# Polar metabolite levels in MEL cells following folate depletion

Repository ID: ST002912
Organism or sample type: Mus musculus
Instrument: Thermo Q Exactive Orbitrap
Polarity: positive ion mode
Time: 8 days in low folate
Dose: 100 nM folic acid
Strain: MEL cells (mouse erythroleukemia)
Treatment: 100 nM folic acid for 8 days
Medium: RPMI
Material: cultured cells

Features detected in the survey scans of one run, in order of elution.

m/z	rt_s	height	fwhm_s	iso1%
714.611	1199	1.1e5	17	-
652.611	1199	1.1e5	16	-
878.567	1199	9.3e4	10	-
576.635	1199	9.2e4	13	-
680.653	1199	9.1e4	16	-
280.844	1199	8.7e4	23	-
178.865	1199	8.1e4	17	-
716.609	1199	7.5e4	16	-
816.566	1199	7.5e4	17	-
256.863	1199	7.1e4	27	-
654.609	1199	6.8e4	20	-
838.612	1199	5.9e4	14	-
606.668	1199	5.2e4	7	-
836.547	1199	5.2e4	20	-
254.865	1199	3.0e5	29	-
478.742	1200	4.8e5	18	-
234.865	1200	1.7e5	25	-
380.783	1200	1.3e5	20	-
616.653	1200	1.1e5	19	-
554.653	1200	1.1e5	17	-
315.790	1200	1.1e5	17	-
176.889	1200	7.3e4	9	-
477.747	1200	5.9e4	16	-
525.690	1200	5.8e4	6	-
176.860	1200	5.6e4	17	-
914.523	1200	5.1e4	13	-
916.521	1200	5.1e4	17	-
372.777	1200	6.6e4	22	-
172.919	1202	2.4e5	38	-
152.920	1202	1.2e5	35	-
277.094	1202	5.9e4	39	-
840.609	1202	5.5e4	16	-
596.677	1202	5.5e4	10	-
252.048	1202	5.2e4	38	-
250.051	1203	5.2e5	52	-
236.863	1203	5.5e4	29	-
78.956	1205	7.1e5	15	-
176.868	1205	3.2e5	10	-
160.909	1205	6.1e4	4	-
160.897	1209	9.4e4	7	-
137.980	1209	9.2e4	44	-
216.909	1209	5.7e4	35	-
94.926	1209	5.3e4	10	-
176.884	1210	1.1e5	10	-
156.042	1218	6.7e4	60	-
322.832	1230	5.7e4	18	-
266.865	1233	1.1e5	21	-
